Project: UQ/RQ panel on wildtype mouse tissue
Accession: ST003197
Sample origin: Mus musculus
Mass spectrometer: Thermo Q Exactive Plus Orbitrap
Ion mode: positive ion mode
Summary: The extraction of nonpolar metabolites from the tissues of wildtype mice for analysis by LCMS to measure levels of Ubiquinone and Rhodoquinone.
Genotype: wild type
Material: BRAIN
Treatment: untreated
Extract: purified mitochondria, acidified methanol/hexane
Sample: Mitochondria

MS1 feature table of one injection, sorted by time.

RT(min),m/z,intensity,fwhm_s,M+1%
9.94,755.576,6.1e4,7,-
9.94,862.399,6.1e4,1,-
9.94,772.493,1.4e5,4,-
9.94,890.630,1.1e5,13,-
9.94,923.487,3.2e4,0,-
9.95,897.478,6.6e4,12,-
9.95,823.455,5.7e4,5,-
9.95,666.360,1.1e5,6,-
9.95,942.488,8.4e4,4,-
9.95,818.432,5.2e4,1,-
9.95,862.424,5.5e4,3,70
9.95,841.571,1.2e5,16,-
9.95,878.561,5.0e4,2,-
9.95,820.605,4.7e4,2,-
9.95,802.561,3.3e4,1,-
9.95,928.587,5.1e4,9,-
9.95,944.491,3.9e4,3,-
9.96,748.245,1.2e5,3,51
9.96,766.766,4.1e4,4,-
9.96,667.362,4.0e4,6,-
9.96,824.441,6.7e4,3,-
9.96,749.755,4.9e4,3,-
9.96,828.458,8.0e4,6,-
9.96,915.444,5.6e4,1,-
9.96,943.497,5.5e4,1,-
9.96,749.305,3.8e4,2,-
9.96,719.544,3.3e4,2,-
9.96,940.477,5.6e4,3,-
9.96,917.450,3.8e4,4,-
9.97,940.460,6.4e4,2,-
9.97,608.391,5.6e4,7,47
9.97,818.447,3.9e4,1,-
9.97,858.729,3.6e4,8,-
9.97,744.557,6.5e4,1,-
9.97,721.573,5.6e4,7,-
9.97,631.556,3.3e4,3,-
9.97,903.594,1.3e5,5,-
9.97,863.414,3.8e4,1,-
9.97,906.627,9.8e4,6,-
9.97,805.584,9.6e4,1,-
9.97,766.248,4.9e4,5,-
9.98,818.556,5.5e4,1,-
9.98,878.561,4.9e4,2,-
9.98,884.528,6.5e4,1,-
9.98,824.463,5.3e4,1,-
9.98,943.482,5.2e4,10,-
9.98,950.756,3.2e4,1,-
9.98,842.431,3.9e4,2,-
9.98,854.431,5.6e4,1,-
9.98,831.439,4.2e4,1,-
9.99,850.454,6.8e4,1,-
9.99,915.456,5.1e4,7,-
9.99,788.999,3.6e4,1,-
9.99,818.714,3.2e4,1,-
9.99,759.623,6.0e4,4,-
9.99,849.445,6.0e4,2,-
9.99,721.578,5.1e4,2,-
9.99,872.458,4.5e4,2,-
9.99,847.459,3.7e4,3,-
9.99,888.429,4.9e4,7,-
9.99,896.464,5.6e4,3,-
10.00,794.583,5.4e4,1,-
10.00,822.626,3.3e4,1,-
10.00,884.551,7.2e4,1,-
10.00,822.459,5.5e4,2,-
10.00,843.443,4.7e4,19,-
10.00,924.738,3.4e4,11,-
10.00,864.421,9.2e4,1,-
10.00,861.543,6.6e4,1,-
10.00,898.476,4.4e4,1,-
10.00,706.394,6.6e4,11,-
10.00,868.447,6.1e4,5,-
10.01,896.452,6.5e4,2,82
10.01,871.443,6.4e4,4,-
10.01,934.542,4.2e4,2,-
10.01,755.574,6.8e4,13,-
10.01,844.456,4.0e4,2,-
10.01,803.451,6.3e4,2,-
10.01,894.476,3.8e4,1,-
10.01,916.469,3.4e4,2,-
10.01,852.437,7.8e4,2,-
10.01,879.487,6.8e4,2,-
10.01,815.554,4.9e4,2,-
10.01,739.510,3.8e4,5,-
10.01,854.583,1.2e5,4,-
10.01,933.550,8.6e4,5,71
10.01,940.530,8.3e4,3,-
10.02,861.500,1.2e5,1,-
10.02,785.477,7.1e4,1,-
10.02,938.437,6.4e4,3,-
10.02,748.309,6.2e4,1,-
10.02,966.521,3.6e4,2,-
10.02,996.445,3.5e4,2,-
10.02,824.547,1.4e5,2,48
10.02,850.576,1.3e5,2,39
10.02,922.721,9.2e4,4,-
10.02,928.449,9.1e4,2,-
10.02,930.505,6.4e4,2,-
10.02,632.317,3.9e4,3,-
10.02,872.446,3.6e4,4,-
10.02,870.433,1.2e5,8,-
10.02,837.672,1.2e5,2,54
10.02,794.478,1.0e5,2,-
10.02,939.450,6.3e4,3,-
10.02,784.459,6.1e4,2,-
10.02,954.480,6.0e4,2,61
10.02,851.554,5.8e4,2,-
10.02,883.528,1.2e5,16,66
10.02,929.486,1.1e5,3,-
10.02,878.459,7.6e4,2,-
10.02,848.434,6.2e4,1,-
10.02,738.500,7.7e4,4,-
10.02,900.555,7.1e4,32,-
10.02,938.428,6.3e4,2,-
10.02,868.437,5.7e4,1,-
10.02,923.724,5.7e4,3,-
10.02,826.573,5.1e4,1,-
10.02,970.464,3.9e4,1,-
10.03,931.528,1.2e5,3,67
10.03,886.542,1.0e5,9,-
10.03,855.584,6.6e4,2,-
10.03,912.435,5.0e4,7,-
10.03,801.532,4.7e4,4,-
10.03,822.480,3.6e4,1,-
10.03,831.582,1.0e5,3,-
10.03,820.494,7.1e4,2,-
10.03,801.522,5.1e4,3,-
10.03,712.492,3.5e4,4,-
10.03,894.455,5.0e4,1,-
10.03,864.450,6.5e4,2,-
10.03,871.430,6.4e4,1,-
10.04,911.567,1.4e5,6,-
10.04,753.577,9.5e4,3,-
10.04,748.246,8.9e4,2,-
10.04,862.551,6.6e4,5,53
10.04,914.442,6.4e4,1,-
10.04,759.625,4.9e4,1,-
10.04,928.591,6.6e4,2,-
10.04,800.530,1.1e5,5,-
10.04,803.432,7.1e4,1,-
10.04,855.570,4.8e4,2,-
10.04,901.559,4.6e4,10,-
10.05,890.626,8.9e4,8,56
10.05,831.589,6.7e4,1,-
10.05,759.575,5.6e4,3,-
10.05,760.291,3.4e4,4,-
10.05,794.586,6.5e4,1,-
10.05,912.572,5.9e4,2,-
10.05,919.527,3.8e4,1,-
10.05,610.335,1.4e5,16,34
10.05,814.691,1.3e5,4,-
10.05,896.451,7.9e4,2,-
10.05,893.475,3.7e4,1,-
10.05,843.573,3.4e4,2,-
10.05,773.514,1.4e5,5,-
10.05,878.585,7.7e4,1,-
10.05,824.576,4.7e4,2,-
10.05,766.248,4.2e4,14,-
10.05,844.543,9.0e4,1,56
10.05,630.547,5.7e4,6,-
10.05,929.584,3.7e4,1,-
10.06,906.617,1.3e5,43,-
10.06,820.514,1.2e5,2,48
10.06,749.306,3.4e4,2,-
10.06,897.479,1.0e5,4,68
10.06,861.540,8.2e4,2,44
10.06,896.468,6.9e4,4,-
10.06,848.588,5.0e4,1,-
10.06,824.456,4.9e4,6,-
10.06,871.446,3.6e4,5,-
10.06,925.516,9.0e4,4,50
10.06,923.498,6.7e4,4,70
10.06,934.529,3.7e4,1,-
10.06,928.611,7.8e4,4,-
10.06,940.481,4.2e4,1,-
10.06,845.518,3.9e4,2,-
10.06,805.461,5.3e4,2,-
10.07,892.476,6.5e4,1,-
10.07,894.463,4.2e4,11,-
10.07,826.467,4.0e4,4,-
10.07,803.444,1.4e5,10,-
10.07,861.533,5.9e4,2,-
10.07,734.842,3.6e4,1,-
10.07,744.571,5.9e4,1,-
10.07,931.508,3.3e4,1,-
10.07,748.244,9.5e4,1,-
10.07,848.453,7.7e4,3,-
10.07,794.576,7.4e4,2,-
10.07,929.593,4.2e4,4,-
10.08,865.431,5.1e4,1,-
10.08,916.457,3.6e4,3,-
10.08,892.646,4.2e4,20,-
10.08,637.353,3.2e4,4,-
10.09,759.623,6.6e4,3,-
10.09,892.465,6.1e4,6,-
10.09,850.477,7.0e4,1,-
10.09,849.457,5.2e4,6,-
10.09,865.448,4.4e4,6,-
10.09,820.623,3.5e4,1,-
10.09,636.347,7.8e4,8,-
10.09,804.455,6.8e4,0,-
10.09,850.459,7.5e4,2,-
10.09,830.445,4.2e4,3,-
10.09,862.538,4.1e4,1,-
10.10,818.556,4.9e4,2,-
10.10,952.772,3.5e4,3,-
10.10,719.544,3.1e4,12,-
10.10,773.529,8.1e4,1,-
10.10,804.442,6.9e4,3,-
10.10,889.593,8.7e4,12,-
10.10,831.461,4.4e4,1,-
10.10,867.457,5.9e4,6,-
10.10,884.744,4.0e4,14,-
10.10,814.690,1.4e5,3,-
10.10,864.430,9.0e4,10,-
10.10,868.449,4.4e4,5,-
10.10,843.571,3.9e4,4,-
10.10,839.422,3.8e4,6,-
10.11,893.463,4.6e4,22,-
10.11,823.453,4.2e4,8,-
10.11,840.428,5.8e4,8,-
10.11,630.540,5.5e4,1,-
10.11,901.557,4.4e4,9,-
10.11,734.842,4.2e4,2,-
10.11,821.455,3.4e4,4,-
10.12,748.808,1.1e5,26,-
10.12,748.750,8.4e4,3,-
10.12,759.624,7.5e4,2,-
10.12,773.511,6.6e4,3,-
10.12,867.451,5.2e4,1,-
10.12,763.482,5.1e4,4,-
10.12,914.461,4.9e4,12,-
10.12,604.538,4.5e4,22,-
10.12,872.454,3.7e4,6,-
10.12,848.448,1.1e5,26,-
10.12,814.536,8.3e4,5,-
10.12,849.441,5.8e4,3,-
10.12,820.458,4.8e4,13,-
10.13,822.454,5.6e4,8,-
10.13,851.485,3.9e4,7,-
10.13,916.469,3.2e4,1,-
10.13,841.430,4.7e4,4,-
10.13,820.602,4.1e4,3,-
10.13,944.480,3.3e4,2,-
10.13,829.709,3.7e4,9,-
10.13,850.468,6.7e4,2,-
10.13,766.763,3.6e4,6,-
10.14,630.549,5.6e4,17,-
10.14,912.574,3.3e4,1,-
10.14,841.564,1.1e5,1,-
10.14,748.889,3.6e4,1,-
10.14,825.463,3.5e4,1,-
10.14,913.446,6.7e4,7,-
10.14,908.519,5.3e4,5,-
10.14,822.609,4.0e4,4,-
10.14,805.583,9.3e4,19,-
10.14,801.678,6.5e4,29,39
10.14,734.842,3.8e4,1,-
10.14,939.463,6.2e4,15,-
10.14,846.464,3.5e4,2,-
10.15,865.450,4.2e4,1,-
10.15,824.442,5.8e4,2,-
10.15,867.458,5.2e4,14,-
10.15,857.522,4.2e4,1,-
10.15,850.472,6.9e4,1,-
10.15,766.826,5.0e4,16,-
10.16,814.511,7.3e4,1,-
10.16,744.569,6.1e4,6,-
10.16,830.451,4.3e4,3,-
10.16,706.396,4.2e4,2,-
10.16,844.460,3.9e4,1,-
10.16,869.455,3.4e4,9,-
10.16,829.565,3.4e4,4,-
10.16,637.518,4.5e4,8,-
10.16,720.570,1.4e5,12,43
10.16,748.244,9.3e4,1,-
10.16,861.530,6.7e4,5,-
10.16,829.463,4.5e4,5,-
10.16,929.584,3.8e4,2,-
10.16,814.665,1.4e5,4,-
10.16,773.511,5.9e4,3,-
10.16,865.443,5.3e4,7,-
10.16,940.461,4.2e4,1,-
10.16,631.558,3.5e4,14,-
10.17,820.600,4.0e4,1,-
10.17,841.426,3.7e4,2,-
10.17,915.452,3.3e4,4,-
10.17,804.440,5.6e4,2,-
10.17,802.573,4.2e4,1,-
10.17,824.457,5.3e4,2,-
10.17,830.567,5.0e4,2,-
10.17,857.509,4.1e4,1,-
10.17,745.570,3.2e4,1,-
10.18,841.572,1.1e5,12,-
10.18,795.570,3.5e4,4,-
10.18,818.555,4.9e4,5,-
10.18,850.479,4.7e4,1,-
10.18,862.533,4.1e4,2,-
10.19,916.462,3.1e4,0,-
10.19,878.569,7.1e4,8,-
10.19,841.426,4.2e4,1,-
10.19,763.480,3.2e4,1,-
10.19,759.623,8.0e4,4,-
10.19,940.468,4.9e4,13,-
10.19,611.184,3.7e4,5,56
10.19,744.563,6.6e4,4,-
10.19,760.873,5.5e4,5,-
10.19,820.596,5.1e4,3,-
10.19,831.460,4.4e4,3,-
10.19,952.769,4.3e4,23,-
10.20,908.524,5.0e4,5,-
10.20,734.841,4.2e4,8,-
10.20,872.456,3.5e4,4,-
10.20,830.443,3.3e4,1,-
10.20,849.458,6.4e4,21,-
10.20,814.665,1.3e5,1,-
10.20,802.569,3.6e4,1,-
10.20,844.451,3.5e4,3,-
10.20,706.396,3.3e4,4,-
10.21,890.628,7.2e4,1,-
10.21,907.508,8.5e4,4,-
10.21,850.463,7.0e4,4,-
10.21,856.515,7.0e4,5,-
10.21,773.528,6.4e4,0,-
10.21,824.438,6.3e4,2,-
10.21,766.760,3.1e4,8,-
10.21,830.567,4.9e4,3,-
10.21,821.455,3.3e4,6,-
10.21,831.455,3.9e4,2,-
10.22,760.873,5.7e4,2,-
10.22,925.506,4.5e4,7,-
10.22,929.591,4.0e4,6,-
10.22,943.478,3.7e4,8,-
10.22,950.757,3.6e4,12,-
10.22,691.512,8.5e4,32,-
10.22,831.467,4.5e4,1,-
10.22,822.605,4.3e4,6,-
10.22,814.665,1.4e5,1,-
10.23,814.511,7.6e4,2,-
10.23,857.510,4.1e4,2,-
10.23,894.465,3.5e4,1,-
10.24,890.624,6.0e4,6,-
10.24,734.778,3.3e4,5,-
10.24,814.688,1.5e5,3,-
10.24,890.460,8.4e4,1,-
10.24,850.476,6.6e4,3,53
10.24,865.444,4.2e4,3,-
10.24,744.563,7.3e4,9,-
10.24,724.629,4.2e4,1,60
10.24,825.461,3.2e4,2,-
10.24,864.451,5.3e4,2,-
10.24,795.574,3.4e4,3,-
10.25,928.610,6.3e4,2,-
10.25,773.511,7.4e4,2,-
10.25,822.454,4.6e4,12,-
10.25,829.558,3.5e4,2,-
10.25,941.478,6.8e4,13,-
10.25,822.609,3.4e4,1,-
10.25,943.481,3.2e4,5,-
10.25,864.431,6.0e4,2,-
10.25,820.599,4.5e4,1,79
10.26,976.774,3.4e4,2,-
10.26,844.449,3.4e4,1,-
10.26,924.739,3.4e4,9,-
10.27,745.575,3.6e4,6,-
10.27,820.614,6.0e4,2,-
10.27,950.756,3.4e4,4,-
10.28,910.540,5.3e4,25,-
10.28,635.534,3.1e4,10,-
10.28,890.458,7.6e4,2,-
10.28,928.582,5.9e4,1,-
10.28,864.448,5.7e4,1,-
10.28,870.449,4.2e4,2,-
10.28,901.559,3.6e4,5,-
10.28,898.483,3.5e4,2,-
10.28,720.573,1.3e5,14,38
10.28,907.507,7.4e4,5,-
10.28,846.463,3.8e4,4,-
10.28,923.484,3.8e4,2,-
10.28,719.544,3.2e4,7,-
10.28,861.524,4.6e4,2,-
10.29,911.556,6.6e4,2,-
10.29,755.569,6.4e4,4,-
10.29,821.450,3.3e4,1,-
10.29,802.570,3.5e4,0,-
10.29,864.441,5.8e4,1,-
10.30,801.548,3.2e4,1,-
10.30,759.623,9.0e4,11,-
10.30,774.836,6.1e4,14,-
10.30,749.754,4.3e4,17,-
10.30,611.185,3.4e4,4,-
10.30,608.398,3.3e4,3,-
10.30,760.872,5.7e4,4,-
10.30,824.456,5.3e4,6,-
10.30,738.504,3.5e4,5,70
10.30,734.778,3.3e4,2,-
10.30,820.613,6.3e4,1,-
10.30,913.451,4.5e4,1,-
10.30,843.569,4.6e4,14,-
10.31,634.528,9.8e4,30,-
